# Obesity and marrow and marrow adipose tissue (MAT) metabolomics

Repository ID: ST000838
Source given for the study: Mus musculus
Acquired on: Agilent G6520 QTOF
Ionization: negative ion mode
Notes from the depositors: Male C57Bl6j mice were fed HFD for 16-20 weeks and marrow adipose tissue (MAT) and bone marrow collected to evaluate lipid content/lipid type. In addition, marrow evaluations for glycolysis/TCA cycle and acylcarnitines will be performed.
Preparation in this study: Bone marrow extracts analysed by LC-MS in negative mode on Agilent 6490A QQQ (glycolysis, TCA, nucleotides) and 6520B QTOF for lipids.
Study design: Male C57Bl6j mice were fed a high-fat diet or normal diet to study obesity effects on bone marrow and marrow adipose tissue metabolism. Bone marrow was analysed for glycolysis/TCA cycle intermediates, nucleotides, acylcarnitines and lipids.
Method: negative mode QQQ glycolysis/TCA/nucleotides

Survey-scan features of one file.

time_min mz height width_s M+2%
17.37 136.024 4.8e2 10 -
17.38 335.904 4.8e2 21 -
17.42 329.026 4.2e2 7 -
17.42 637.332 3.9e2 13 -
17.43 313.907 4.7e2 37 -
17.43 306.080 4.4e2 7 -
17.45 517.279 6.4e2 46 -
17.45 290.909 5.5e2 15 -
17.45 605.347 3.6e2 10 -
17.47 309.105 8.7e2 7 -
17.47 335.901 5.9e2 12 -
17.47 211.933 3.8e2 10 -
17.48 176.044 4.7e2 21 -
17.48 499.286 4.2e2 13 -
17.50 337.902 5.4e2 5 -
17.52 530.318 8.3e2 30 -
17.52 391.572 7.1e2 5 -
17.52 194.906 6.6e2 24 -
17.52 440.872 4.8e2 26 -
17.52 187.096 3.8e2 7 -
17.52 136.933 3.6e2 14 -
17.53 138.979 7.4e2 12 -
17.53 505.285 6.7e2 14 -
17.53 680.115 3.8e2 5 -
17.57 419.218 6.6e2 8 -
17.57 671.333 4.7e2 6 -
17.57 673.337 4.2e2 30 -
17.58 272.883 5.3e2 18 -
17.58 637.346 4.8e2 13 -
17.58 471.255 4.1e2 9 -
17.60 513.292 6.7e2 12 -
17.60 464.268 4.5e2 8 -
17.60 259.925 3.9e2 14 -
17.60 485.267 3.9e2 21 -
17.62 460.232 5.1e2 15 -
17.62 371.872 3.7e2 20 -
17.62 420.218 3.6e2 10 -
17.62 388.135 3.6e2 7 -
17.63 256.239 8.3e2 20 -
17.63 442.870 6.2e2 21 -
17.63 315.045 5.3e2 6 -
17.63 279.232 4.9e2 10 -
17.63 532.318 4.7e2 23 -
17.63 173.079 3.6e2 8 -
17.65 327.017 8.4e2 33 -
17.65 635.358 7.2e2 49 -
17.65 531.302 6.2e2 16 -
17.65 274.054 5.8e2 11 -
17.65 472.248 5.8e2 16 -
17.65 345.092 5.4e2 16 -
17.65 697.356 4.1e2 12 -
17.65 499.277 3.7e2 8 -
17.67 199.804 8.6e2 25 -
17.67 339.035 7.9e2 30 -
17.67 372.867 5.8e2 26 -
17.67 449.294 5.2e2 10 -
17.67 579.331 3.7e2 4 -
17.68 402.996 6.4e2 22 -
17.68 250.979 6.2e2 4 -
17.68 335.906 5.6e2 16 -
17.68 505.291 5.5e2 5 -
17.68 326.023 3.6e2 9 -
17.70 259.921 5.5e2 8 -
17.70 116.071 4.4e2 21 -
17.70 207.018 4.2e2 8 -
17.70 514.299 3.8e2 7 -
17.70 350.862 3.5e2 11 -
17.72 348.875 8.1e2 16 -
17.72 517.287 6.4e2 9 -
17.72 330.920 6.4e2 10 -
17.72 290.908 5.8e2 6 -
17.73 309.107 8.7e2 12 -
17.73 365.891 7.8e2 27 -
17.73 289.910 6.8e2 10 -
17.73 337.902 5.5e2 9 -
17.73 315.048 4.5e2 11 -
17.73 421.215 3.4e2 6 -
17.75 352.858 7.0e2 17 -
17.75 505.278 6.3e2 9 -
17.75 502.267 5.1e2 16 -
17.75 663.349 3.8e2 37 -
17.77 490.285 6.0e2 13 -
17.77 368.884 4.6e2 5 -
17.77 663.338 3.7e2 8 -
17.78 470.256 6.2e2 10 -
17.78 486.255 5.8e2 7 -
17.78 138.982 5.1e2 7 -
17.78 511.288 4.3e2 7 -
17.78 371.867 4.1e2 9 -
17.80 291.087 8.2e2 25 -
17.80 133.014 7.0e2 9 -
17.80 272.888 5.7e2 13 -
17.80 279.237 5.4e2 7 -
17.80 397.865 5.2e2 26 -
17.80 188.981 4.6e2 18 -
17.80 176.046 4.5e2 27 -
17.80 471.948 3.8e2 12 -
17.82 499.281 5.3e2 16 -
17.82 446.238 4.7e2 34 -
17.83 338.895 4.1e2 9 -
17.83 155.945 3.9e2 5 -
17.85 335.902 5.9e2 12 -
17.85 313.910 4.1e2 15 -
17.85 395.867 4.0e2 14 -
17.86 194.908 7.9e2 18 -
17.86 168.989 5.3e2 63 -
17.86 116.074 3.9e2 10 -
17.88 420.998 7.2e2 6 -
17.88 343.021 6.5e2 8 -
17.88 514.293 3.8e2 9 -
17.90 336.999 5.2e2 6 -
17.91 118.942 6.5e2 7 -
17.91 471.941 4.4e2 16 -
17.93 216.911 8.6e2 4 -
17.93 254.914 5.4e2 4 -
17.93 367.008 4.9e2 4 -
17.96 272.883 6.9e2 10 -
17.96 336.993 3.6e2 8 -
17.96 485.268 3.5e2 6 -
17.96 506.302 3.5e2 10 -
18.00 338.898 5.2e2 69 -
18.00 449.293 3.9e2 9 -
18.00 474.264 3.7e2 6 -
18.01 470.260 8.6e2 9 -
18.01 259.926 4.9e2 14 -
18.01 313.906 4.2e2 20 -
18.01 130.992 4.0e2 24 -
18.03 337.900 7.4e2 38 -
18.03 505.280 7.2e2 7 -
18.03 371.872 5.1e2 40 -
18.05 365.912 6.4e2 8 -
18.05 442.873 5.2e2 7 -
18.05 173.079 4.8e2 10 -
18.06 530.319 7.8e2 38 -
18.06 418.230 6.8e2 34 -
18.06 449.287 6.4e2 18 -
18.06 663.347 4.8e2 25 -
18.06 477.270 4.4e2 22 -
18.06 116.072 4.4e2 9 -
18.06 419.215 3.8e2 15 -
18.06 544.304 3.7e2 13 -
18.08 673.344 6.1e2 6 -
18.08 505.289 5.8e2 9 -
18.08 637.345 5.2e2 8 -
18.08 421.220 4.0e2 12 -
18.10 517.285 6.3e2 12 -
18.10 365.903 6.2e2 10 -
18.10 279.232 5.9e2 16 -
18.10 440.874 4.1e2 18 -
18.11 327.019 7.1e2 19 -
18.11 473.267 5.9e2 6 -
18.11 534.812 5.4e2 19 -
18.11 259.926 5.0e2 10 -
18.11 579.330 4.6e2 22 -
18.11 506.294 3.8e2 7 -
18.11 403.001 3.6e2 7 -
18.13 194.906 6.1e2 6 -
18.13 532.323 5.2e2 11 -
18.13 472.253 4.1e2 12 -
18.15 314.906 6.9e2 58 -
18.15 330.923 6.0e2 10 -
18.15 531.303 5.5e2 6 -
18.15 274.052 4.3e2 11 -
18.15 136.892 4.1e2 14 -
18.15 528.301 3.8e2 11 -
18.18 491.274 5.3e2 6 -
18.18 253.021 4.3e2 12 -
18.20 365.896 6.4e2 9 -
18.20 136.936 4.2e2 25 -
18.21 289.914 7.6e2 4 -
18.21 335.901 7.4e2 18 -
18.21 505.278 7.4e2 36 -
18.25 460.231 4.6e2 17 -
18.28 339.035 7.4e2 65 -
18.28 274.056 6.0e2 15 -
18.28 259.019 4.3e2 5 -
18.30 345.088 8.6e2 8 -
18.30 473.274 6.9e2 26 -
18.30 472.251 6.3e2 18 -
18.30 637.340 5.2e2 15 -
18.30 531.303 4.8e2 8 -
18.30 546.314 4.6e2 38 -
18.31 256.238 7.4e2 16 -
18.31 402.997 5.4e2 28 -
18.31 259.921 5.1e2 8 -
18.31 534.815 4.4e2 9 -
18.33 279.235 6.4e2 35 -
18.33 464.270 4.8e2 33 -
18.33 326.019 4.5e2 7 -
18.33 356.997 3.6e2 11 -
18.33 605.349 3.5e2 19 -
18.35 505.286 7.9e2 7 -
18.35 372.867 6.0e2 84 -
18.35 313.050 4.8e2 11 -
18.36 194.910 7.8e2 10 -
18.36 474.843 6.9e2 89 -
18.36 418.227 6.6e2 17 -
18.36 272.884 5.7e2 21 -
18.36 421.033 5.5e2 10 -
18.36 532.315 5.3e2 18 -
18.36 673.333 4.6e2 22 -
18.36 260.920 3.6e2 14 -
18.36 506.299 3.5e2 9 -
18.38 404.014 7.9e2 9 -
18.38 424.034 7.6e2 5 -
18.38 313.909 4.8e2 16 -
18.40 430.836 5.5e2 54 -
18.40 383.057 5.2e2 5 -
18.40 534.809 4.8e2 13 -
18.40 227.202 3.9e2 8 -
18.40 363.081 3.6e2 5 -
18.40 253.017 3.5e2 9 -
18.43 504.288 7.4e2 14 -
18.45 398.863 4.7e2 51 -
18.45 456.831 3.8e2 27 -
18.45 544.308 3.4e2 8 -
18.46 445.243 5.5e2 28 -
18.46 558.067 3.6e2 13 -
18.48 491.265 5.9e2 7 -
18.48 419.215 4.4e2 14 -
18.49 194.907 6.4e2 35 -
18.49 531.301 5.6e2 13 -
18.51 517.277 6.5e2 25 -
18.53 338.897 4.6e2 15 -
18.53 367.888 4.0e2 6 -
18.53 368.883 3.6e2 15 -
18.54 337.899 8.0e2 64 -
18.54 491.272 6.0e2 15 -
18.54 727.357 4.4e2 13 -
18.56 513.293 7.3e2 8 -
18.56 446.238 6.5e2 64 -
18.56 412.826 6.1e2 46 -
18.56 671.337 6.0e2 42 -
18.56 661.372 5.6e2 18 -
18.58 314.911 4.8e2 13 -
18.58 440.875 4.4e2 62 -
18.58 663.340 3.9e2 9 -
18.59 515.291 8.2e2 11 -
18.59 486.256 6.3e2 140 -
18.59 119.034 4.1e2 19 -
18.61 635.357 7.0e2 19 -
18.61 259.923 4.1e2 14 -
18.61 506.299 4.0e2 9 -
18.64 637.343 6.0e2 13 -
18.64 402.992 5.0e2 10 -
18.64 116.073 4.9e2 8 -
18.66 464.266 5.5e2 20 -
18.69 250.978 4.0e2 7 -
18.71 294.890 8.4e2 57 -
18.71 136.936 5.1e2 16 -
18.71 440.869 4.6e2 17 -
18.71 419.220 4.0e2 6 -
18.71 297.822 3.8e2 23 -
18.73 395.869 6.1e2 26 -
18.73 581.353 3.5e2 7 -
18.74 345.090 7.2e2 29 -
18.74 421.219 3.5e2 15 -
18.78 270.905 5.2e2 12 -
18.78 130.993 4.7e2 10 -
18.78 136.893 4.3e2 20 -
18.78 531.302 4.3e2 7 -
18.79 530.315 7.7e2 12 -
18.79 517.283 6.3e2 51 -
18.79 502.269 5.9e2 27 -
18.79 330.925 5.8e2 14 -
18.79 418.229 5.0e2 16 -
18.79 371.867 4.8e2 24 -
18.79 673.336 4.1e2 38 -
18.81 209.935 8.7e2 65 -
18.81 505.285 7.6e2 12 -
18.81 434.298 6.1e2 40 -
18.81 279.233 6.0e2 38 -
18.83 490.285 8.7e2 22 -
18.83 504.297 8.7e2 31 -
18.83 419.214 5.5e2 8 -
18.84 348.880 7.7e2 6 -
18.86 314.906 7.6e2 55 -
18.86 447.268 4.6e2 53 -
18.86 544.302 3.9e2 11 -
18.86 408.281 3.8e2 8 -
18.88 445.238 5.1e2 8 -
18.88 532.309 4.6e2 7 -
18.88 168.990 3.6e2 5 -
18.89 491.267 5.9e2 8 -
18.89 272.885 4.2e2 11 -
18.89 329.094 3.7e2 21 -
18.91 473.269 7.3e2 45 -
18.91 681.343 3.6e2 12 -
18.93 412.828 6.1e2 18 -
18.93 531.311 4.9e2 11 -
18.93 527.279 4.0e2 21 -
18.94 490.802 3.4e2 25 -
18.96 249.111 8.6e2 14 -
18.98 504.288 8.0e2 9 -
18.99 276.932 3.8e2 9 -
19.01 116.071 6.1e2 38 -
19.01 259.921 5.5e2 33 -
19.01 313.906 5.1e2 15 -
19.01 338.895 5.1e2 13 -
19.01 458.224 4.2e2 31 -
19.01 421.222 3.9e2 8 -
19.01 156.943 3.6e2 6 -
19.03 330.920 7.2e2 7 -
19.03 445.245 4.5e2 7 -
19.03 663.348 4.5e2 24 -
19.03 471.260 3.9e2 12 -
19.04 365.893 8.1e2 11 -
19.04 534.809 5.4e2 33 -
19.04 449.289 5.3e2 27 -
19.04 371.869 5.0e2 11 -
19.04 194.904 4.8e2 10 -
19.04 233.061 4.4e2 21 -
19.04 514.295 4.0e2 12 -
19.06 284.269 8.5e2 21 -
19.06 635.359 7.1e2 53 -
19.06 502.268 5.4e2 14 -
19.06 331.106 3.9e2 13 -
19.06 408.284 3.7e2 7 -
19.08 546.308 4.2e2 6 -
19.09 335.904 8.1e2 79 -
19.09 472.247 5.3e2 13 -
19.09 491.274 5.3e2 20 -
19.12 368.886 4.3e2 7 -
19.12 390.251 4.2e2 12 -
19.12 380.906 3.9e2 13 -
19.14 529.293 8.1e2 78 -
19.14 671.333 6.9e2 46 -
19.14 446.240 5.2e2 14 -
19.14 341.029 4.6e2 6 -
19.16 515.282 8.7e2 5 -
19.16 490.276 7.6e2 16 -
19.16 330.924 6.2e2 6 -
19.16 464.272 4.6e2 6 -
19.16 354.857 4.0e2 10 -
19.17 460.233 4.9e2 16 -
19.17 168.989 4.3e2 12 -
19.19 306.078 3.6e2 11 -
19.21 412.822 6.4e2 16 -
19.21 531.304 5.3e2 19 -
19.22 347.084 3.8e2 11 -
19.24 345.091 6.2e2 11 -
19.26 257.931 6.3e2 10 -
19.27 504.300 8.7e2 12 -
19.27 348.876 7.9e2 15 -
19.27 412.826 7.2e2 23 -
19.27 532.316 5.5e2 18 -
19.27 176.043 5.3e2 6 -
19.27 446.232 5.2e2 14 -
19.27 464.262 4.6e2 5 -
19.27 578.818 3.5e2 7 -
19.29 339.034 7.3e2 12 -
19.29 474.840 7.2e2 11 -
19.29 274.055 7.1e2 16 -
19.29 270.898 5.7e2 9 -
19.29 168.989 5.2e2 13 -
19.29 444.862 4.6e2 11 -
19.29 371.872 4.4e2 7 -
19.31 330.916 6.7e2 12 -
19.31 136.936 6.3e2 50 -
19.31 516.286 4.0e2 5 -
19.32 505.281 7.8e2 37 -
19.32 517.288 6.0e2 6 -
19.32 398.866 5.8e2 14 -
19.32 527.283 4.0e2 7 -
19.34 372.870 6.4e2 19 -
19.36 284.266 6.5e2 5 -
19.36 531.294 5.1e2 12 -
19.36 419.213 4.8e2 23 -
19.37 330.920 6.6e2 7 -
19.37 434.297 4.9e2 31 -
19.39 136.895 5.5e2 9 -
19.41 371.867 6.5e2 37 -
19.41 270.905 5.0e2 8 -
19.42 440.027 6.5e2 10 -
19.42 418.229 6.4e2 24 -
19.42 136.891 5.0e2 32 -
19.42 449.285 3.7e2 9 -
19.44 530.314 6.6e2 6 -
19.46 472.243 5.2e2 9 -
19.49 329.091 4.2e2 16 -
19.51 350.867 5.3e2 14 -
19.51 332.140 3.4e2 15 -
19.52 257.926 7.6e2 17 -
19.52 253.017 4.8e2 9 -
19.52 673.339 4.4e2 20 -
19.54 475.842 4.0e2 26 -
19.56 473.275 8.3e2 17 -
19.56 504.301 8.0e2 12 -
19.56 339.034 7.2e2 48 -
19.57 637.342 4.8e2 13 -
19.57 176.046 4.3e2 20 -
19.59 209.936 8.1e2 25 -
19.59 727.355 3.9e2 8 -
19.61 485.266 6.8e2 28 -
19.61 499.280 5.8e2 61 -
19.61 532.320 5.6e2 12 -
19.61 421.215 3.4e2 12 -
19.62 529.292 7.6e2 24 -
19.62 464.269 4.8e2 33 -
19.64 530.321 8.6e2 57 -
